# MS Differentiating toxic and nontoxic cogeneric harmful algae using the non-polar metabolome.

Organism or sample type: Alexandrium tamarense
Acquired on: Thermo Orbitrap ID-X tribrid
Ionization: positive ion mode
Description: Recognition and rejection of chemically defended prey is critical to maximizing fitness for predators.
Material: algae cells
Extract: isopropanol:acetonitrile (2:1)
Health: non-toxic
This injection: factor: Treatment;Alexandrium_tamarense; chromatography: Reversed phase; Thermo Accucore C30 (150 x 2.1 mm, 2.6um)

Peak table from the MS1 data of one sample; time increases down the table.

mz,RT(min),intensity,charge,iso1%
930.719,6.84,2.9e6,1,73
619.527,6.84,2.9e6,1,45
579.535,6.84,1.1e6,1,56
917.579,6.84,1.0e6,1,62
1006.807,6.84,9.0e5,1,64
1211.110,6.84,8.5e5,1,77
766.635,6.84,5.1e5,-,-
1130.787,6.84,4.9e5,-,-
891.527,6.84,4.0e5,-,-
1009.769,6.84,3.9e5,-,-
954.811,6.84,3.8e5,1,84
1049.726,6.84,3.8e5,-,-
1012.781,6.84,3.4e5,-,-
1007.289,6.85,1.6e6,1,89
959.753,6.85,6.9e5,-,-
1487.174,6.85,6.3e5,1,37
1005.831,6.85,4.5e5,-,-
1218.366,6.85,4.0e5,1,97
913.690,6.85,3.6e5,1,71
976.760,6.85,3.3e5,1,73
537.572,6.86,2.6e6,1,36
1070.787,6.86,2.1e6,1,78
906.719,6.86,1.7e6,1,70
624.677,6.86,1.7e6,1,44
908.734,6.86,1.3e6,-,-
638.692,6.86,1.1e6,-,-
896.677,6.86,1.0e6,1,73
940.739,6.86,7.3e5,1,82
832.703,6.86,6.1e5,-,-
976.796,6.86,6.1e5,-,-
766.656,6.86,5.4e5,1,60
751.562,6.86,5.0e5,-,-
1005.716,6.86,4.4e5,1,88
716.640,6.86,4.2e5,-,-
860.731,6.86,3.9e5,-,-
1027.779,6.86,3.7e5,-,-
905.606,6.86,3.4e5,-,-
872.734,6.86,3.2e5,-,-
1000.760,6.87,2.8e6,1,71
872.677,6.87,1.2e6,1,58
1202.808,6.87,1.0e6,1,81
1536.184,6.87,5.0e5,-,-
802.656,6.87,3.8e5,-,-
870.740,6.87,3.5e5,-,-
1196.834,6.88,1.8e6,1,61
1122.785,6.88,1.5e6,1,72
1851.350,6.88,1.5e6,1,102
1308.913,6.88,1.4e6,1,78
1801.334,6.88,9.8e5,1,112
956.625,6.88,5.6e5,-,-
563.587,6.88,4.0e5,-,-
990.755,6.89,1.2e6,1,60
946.692,6.89,1.0e6,1,92
980.771,6.89,7.6e5,-,-
976.739,6.89,6.8e5,1,68
846.661,6.89,6.7e5,1,68
806.687,6.89,4.2e5,-,-
891.691,6.89,3.4e5,-,-
1070.838,6.89,3.3e5,-,-
910.740,6.89,3.2e5,-,-
850.713,6.90,2.4e6,1,55
830.687,6.90,1.7e6,1,47
820.646,6.90,1.7e6,1,40
1146.818,6.90,1.3e6,-,-
1022.754,6.90,1.2e6,1,54
1749.304,6.90,1.2e6,1,124
1754.259,6.90,9.3e5,1,87
1007.635,6.90,6.3e5,-,-
955.621,6.90,5.6e5,-,-
855.669,6.90,5.3e5,1,54
1856.306,6.90,5.1e5,1,116
1647.257,6.90,4.3e5,1,148
878.745,6.90,4.3e5,1,76
640.624,6.90,4.0e5,-,-
920.792,6.90,4.0e5,-,-
758.630,6.90,3.8e5,-,-
882.719,6.90,2.7e6,1,66
1096.802,6.90,1.5e6,1,62
928.740,6.90,9.9e5,1,75
952.796,6.90,9.3e5,1,70
942.754,6.90,7.7e5,-,-
900.765,6.90,5.4e5,1,58
1026.776,6.90,4.9e5,-,-
967.815,6.90,4.4e5,-,-
853.574,6.90,4.4e5,1,46
1062.797,6.90,4.3e5,-,-
966.812,6.90,4.1e5,-,-
1652.212,6.90,3.7e5,1,102
874.689,6.90,3.6e5,1,69
1026.812,6.90,3.2e5,-,-
984.765,6.91,2.7e6,1,75
371.316,6.91,1.6e6,-,-
952.760,6.91,6.7e5,1,71
1166.865,6.91,6.4e5,1,63
989.721,6.91,5.7e5,1,76
978.812,6.91,4.3e5,-,-
887.674,6.91,4.2e5,-,-
1363.063,6.91,3.7e5,1,87
863.616,6.92,7.6e5,1,72
960.765,6.92,6.7e5,1,62
808.645,6.92,6.2e5,1,51
792.672,6.92,4.7e5,1,53
937.689,6.93,1.6e6,1,59
920.312,6.93,1.2e6,1,64
1016.828,6.93,1.0e6,1,64
553.440,6.93,5.9e5,-,-
954.718,6.93,4.6e5,-,-
1002.812,6.94,1.5e6,1,77
900.729,6.94,1.2e6,1,60
915.648,6.94,1.2e6,1,59
413.266,6.94,5.9e5,1,42
835.642,6.94,5.1e5,1,52
1010.781,6.94,3.8e5,1,89
799.681,6.94,3.2e5,-,-
834.718,6.95,3.1e6,1,53
780.629,6.95,1.7e6,1,63
898.692,6.95,1.3e6,-,-
892.650,6.95,1.2e6,-,-
839.674,6.95,1.1e6,1,61
1192.881,6.95,1.1e6,1,77
860.734,6.95,1.1e6,1,55
744.593,6.95,9.9e5,1,52
914.723,6.95,8.7e5,-,-
926.745,6.95,8.0e5,-,-
994.786,6.95,6.9e5,1,69
1178.917,6.95,6.2e5,1,106
338.342,6.95,5.7e5,-,-
1075.849,6.95,4.5e5,1,71
552.433,6.95,4.1e5,-,-
1008.765,6.95,3.5e5,-,-
968.770,6.96,2.8e6,1,65
965.663,6.96,2.3e6,1,69
982.749,6.96,2.0e6,1,63
972.708,6.96,8.8e5,1,58
1052.828,6.96,7.7e5,1,70
980.770,6.96,7.6e5,1,65
946.771,6.96,6.6e5,1,44
873.680,6.96,6.5e5,-,-
1066.843,6.96,4.5e5,1,84
876.766,6.96,3.6e5,1,74
964.739,6.97,1.6e6,-,-
1030.786,6.97,1.6e6,1,76
1044.802,6.97,1.1e6,1,69
1016.849,6.97,5.0e5,1,59
900.698,6.97,4.2e5,-,-
554.444,6.97,3.8e5,-,-
862.690,6.98,2.8e6,1,80
1081.308,6.98,2.4e6,1,81
948.708,6.98,1.6e6,1,61
1004.849,6.98,1.1e6,1,67
1096.324,6.98,5.2e5,1,61
1313.047,6.98,5.2e5,1,102
1095.324,6.98,4.7e5,-,-
1109.321,6.98,3.3e5,-,-
978.833,6.99,2.1e6,1,78
990.833,6.99,1.5e6,1,68
886.750,6.99,6.4e5,-,-
1656.243,6.99,5.9e5,1,80
855.590,6.99,4.1e5,1,64
1651.288,6.99,3.7e5,1,104
896.676,6.99,3.2e5,-,-
822.661,7.00,1.1e6,1,61
890.724,7.00,8.2e5,1,35
930.755,7.00,7.6e5,-,-
944.770,7.00,7.0e5,-,-
890.693,7.00,5.9e5,1,39
876.708,7.00,5.4e5,1,57
852.729,7.00,5.2e5,1,67
917.579,7.00,4.6e5,1,78
1108.802,7.00,4.0e5,1,75
837.658,7.01,9.7e5,1,54
865.632,7.01,8.1e5,-,-
1218.948,7.01,4.8e5,1,88
1089.865,7.01,4.2e5,1,55
750.582,7.01,3.4e5,-,-
1573.967,7.01,1.7e6,1,101
916.797,7.01,1.3e6,1,54
992.791,7.01,1.0e6,1,77
846.661,7.01,8.6e5,-,-
848.676,7.01,6.1e5,-,-
892.703,7.01,5.3e5,1,49
1085.847,7.01,4.9e5,1,63
955.816,7.01,3.6e5,-,-
796.682,7.02,2.8e6,1,55
902.781,7.02,2.3e6,1,58
910.750,7.02,2.0e6,1,67
712.588,7.02,1.8e6,1,50
965.742,7.02,1.5e6,-,-
958.750,7.02,9.8e5,-,-
808.703,7.02,6.7e5,1,60
915.706,7.02,6.3e5,1,60
695.561,7.02,5.2e5,1,65
878.781,7.02,4.8e5,1,54
863.616,7.02,4.5e5,1,65
928.797,7.02,4.0e5,-,-
740.619,7.02,3.5e5,1,65
1020.802,7.03,2.8e6,1,74
891.647,7.03,2.7e6,1,71
928.739,7.03,8.4e5,1,74
942.755,7.03,6.6e5,1,80
734.630,7.03,4.1e5,1,47
863.674,7.03,3.8e5,1,42
970.786,7.04,3.1e6,1,62
924.708,7.04,2.2e6,1,70
982.786,7.04,1.2e6,1,83
917.663,7.04,9.2e5,1,74
996.801,7.04,8.5e5,1,68
938.780,7.04,6.0e5,1,47
889.689,7.04,6.0e5,-,-
940.739,7.04,5.8e5,-,-
954.776,7.04,5.6e5,1,87
837.737,7.04,5.0e5,1,30
1007.652,7.04,3.3e5,1,49
991.679,7.05,2.7e6,1,63
1056.802,7.05,2.7e6,1,75
1158.818,7.05,2.6e6,1,65
1032.802,7.05,2.0e6,1,66
1070.818,7.05,1.7e6,1,68
697.718,7.05,1.6e6,1,40
898.692,7.05,1.6e6,1,67
1014.755,7.05,1.5e6,1,89
952.797,7.05,8.8e5,1,66
918.718,7.05,7.6e5,1,73
954.812,7.05,7.3e5,-,-
966.812,7.05,6.7e5,1,46
1004.828,7.05,5.5e5,1,69
968.828,7.05,4.2e5,-,-
1077.758,7.05,4.0e5,1,66
1367.404,7.05,3.3e5,-,-
992.827,7.05,3.2e5,-,-
884.734,7.06,2.6e6,1,59
967.679,7.06,2.4e6,1,61
934.750,7.06,2.0e6,-,-
1606.153,7.06,2.0e6,1,130
1046.817,7.06,1.4e6,1,67
994.330,7.06,8.3e5,1,94
882.698,7.06,8.1e5,1,64
711.734,7.06,8.1e5,1,43
173.449,7.06,5.0e5,-,-
1103.773,7.06,4.7e5,1,61
991.758,7.07,1.0e6,1,20
810.661,7.07,9.3e5,1,57
836.734,7.07,8.5e5,-,-
860.734,7.07,7.4e5,-,-
784.645,7.07,6.9e5,-,-
785.649,7.07,5.7e5,-,-
742.635,7.07,5.0e5,-,-
1229.820,7.07,4.8e5,1,84
841.632,7.08,2.5e6,1,55
864.708,7.08,1.1e6,-,-
865.711,7.08,9.5e5,-,-
810.718,7.08,6.2e5,1,54
941.721,7.08,3.7e5,1,56
1082.836,7.09,2.8e6,1,70
804.672,7.09,1.9e6,1,56
536.577,7.09,6.0e5,1,39
938.781,7.09,5.0e5,-,-
810.698,7.09,4.8e5,1,68
815.675,7.09,4.6e5,1,71
986.772,7.09,4.3e5,-,-
1250.881,7.09,3.5e5,1,107
1156.327,7.10,2.0e6,1,66
1155.327,7.10,1.7e6,-,-
716.619,7.10,5.2e5,1,59
1169.342,7.10,4.9e5,1,81
1099.863,7.10,3.6e5,1,88
893.663,7.11,2.7e6,1,70
990.797,7.11,1.6e6,1,63
917.743,7.11,1.1e6,-,-
1691.072,7.11,3.4e5,1,100
642.603,7.12,2.5e6,1,45
972.801,7.12,2.1e6,1,80
965.733,7.12,1.6e6,-,-
647.559,7.12,8.7e5,1,35
760.645,7.12,5.6e5,-,-
1017.694,7.12,5.6e5,1,64
901.710,7.12,5.3e5,-,-
1097.837,7.12,4.4e5,-,-
607.566,7.12,4.2e5,-,-
878.745,7.13,1.7e6,1,56
994.786,7.13,8.8e5,1,50
959.653,7.13,6.4e5,1,68
1082.817,7.13,5.7e5,1,98
1568.248,7.13,4.5e5,1,115
980.770,7.13,4.2e5,1,83
652.708,7.13,4.0e5,-,-
1865.372,7.13,4.0e5,-,-
891.705,7.13,3.7e5,-,-
948.823,7.13,3.6e5,-,-
884.703,7.13,3.6e5,-,-
906.719,7.13,3.4e5,1,72
993.694,7.13,3.1e6,1,60
950.723,7.13,1.9e6,1,82
1341.079,7.13,1.3e6,1,93
859.722,7.13,8.9e5,-,-
904.797,7.13,8.0e5,1,68
932.734,7.13,7.6e5,1,75
854.745,7.13,5.7e5,1,64
976.739,7.13,5.4e5,-,-
904.760,7.13,4.8e5,1,63
565.603,7.13,4.6e5,-,-
1299.032,7.13,3.9e5,-,-
1909.428,7.13,3.9e5,1,112
920.770,7.14,2.9e6,1,58
1072.833,7.14,2.2e6,1,77
1016.770,7.14,1.2e6,1,102
887.753,7.14,8.3e5,-,-
1000.739,7.14,6.0e5,1,96
948.786,7.15,1.2e6,1,50
824.677,7.15,1.2e6,1,53
1018.865,7.15,7.9e5,1,75
1782.369,7.15,7.8e5,1,81
748.645,7.15,6.3e5,1,46
1807.382,7.15,4.1e5,1,100
936.765,7.16,1.6e6,1,75
916.739,7.16,1.5e6,-,-
1096.852,7.16,1.4e6,1,81
834.719,7.16,1.2e6,1,61
1679.319,7.16,6.7e5,1,75
933.620,7.16,5.7e5,1,51
1006.843,7.16,5.7e5,1,63
1831.381,7.16,5.6e5,-,-
1032.880,7.16,5.6e5,1,84
1757.362,7.16,4.5e5,-,-
569.457,7.16,3.8e5,-,-
1788.328,7.16,3.7e5,-,-
929.800,7.16,3.4e5,-,-
1300.036,7.16,3.3e5,-,-
848.677,7.17,2.3e6,1,65
1703.319,7.17,2.0e6,1,104
1729.335,7.17,1.6e6,1,119
858.719,7.17,1.3e6,-,-
798.661,7.17,1.2e6,1,57
982.750,7.17,1.1e6,1,71
173.449,7.17,9.0e5,-,-
493.408,7.17,8.9e5,1,20
1708.275,7.17,7.5e5,1,166
881.606,7.17,6.9e5,1,69
1734.290,7.17,6.3e5,1,158
942.776,7.17,6.2e5,-,-
882.755,7.17,4.9e5,-,-
1833.390,7.17,4.2e5,-,-
448.327,7.17,3.9e5,-,-
977.743,7.17,3.6e5,-,-
1684.274,7.17,3.3e5,-,-
813.680,7.18,1.4e6,1,36
928.760,7.18,1.4e6,1,68
945.610,7.18,5.4e5,1,59
1456.106,7.18,5.1e5,1,101
782.666,7.18,4.9e5,-,-
933.716,7.18,4.1e5,-,-
718.635,7.18,4.1e5,1,44
996.802,7.18,3.6e5,-,-
788.668,7.18,3.4e5,-,-
1755.351,7.18,3.3e5,-,-
888.765,7.19,1.1e6,1,38
1068.349,7.19,9.4e5,1,83
954.776,7.19,7.6e5,1,60
867.705,7.19,7.4e5,1,71
838.750,7.19,6.7e5,1,38
902.723,7.19,6.0e5,1,84
932.826,7.19,4.4e5,1,78
746.609,7.19,3.7e5,-,-
479.392,7.20,1.5e6,-,-
865.689,7.20,4.9e5,1,73
1255.361,7.20,3.4e5,-,-
969.694,7.21,2.6e6,1,59
1034.817,7.21,1.7e6,1,76
992.770,7.21,1.1e6,1,74
1048.833,7.21,1.1e6,1,73
1243.361,7.21,4.6e5,1,102
1084.833,7.22,2.0e6,1,65
1229.346,7.22,1.9e6,1,97
1098.849,7.22,1.3e6,1,80
1042.786,7.22,9.9e5,-,-
413.266,7.22,6.1e5,-,-
923.775,7.22,3.7e5,-,-
926.723,7.23,8.0e5,1,79
917.721,7.23,5.6e5,-,-
866.723,7.24,2.6e6,1,61
774.661,7.24,6.0e5,1,52
721.578,7.24,5.4e5,-,-
859.622,7.24,4.3e5,-,-
372.319,7.24,4.2e5,-,-
1665.310,7.24,3.9e5,-,-
992.849,7.24,3.9e5,-,-
1002.755,7.24,3.5e5,1,76
1006.864,7.24,3.4e5,1,59
1501.967,7.24,1.7e6,1,87
880.760,7.24,3.7e5,1,63
800.716,7.25,3.1e6,1,44
1683.350,7.25,7.7e5,1,132
1707.351,7.25,7.5e5,1,160
894.755,7.25,6.0e5,1,71
1688.305,7.25,4.7e5,1,118
744.654,7.25,3.8e5,-,-
1764.337,7.25,3.7e5,1,104
935.635,7.25,3.4e5,-,-
916.739,7.26,2.2e6,1,84
912.765,7.26,2.0e6,1,63
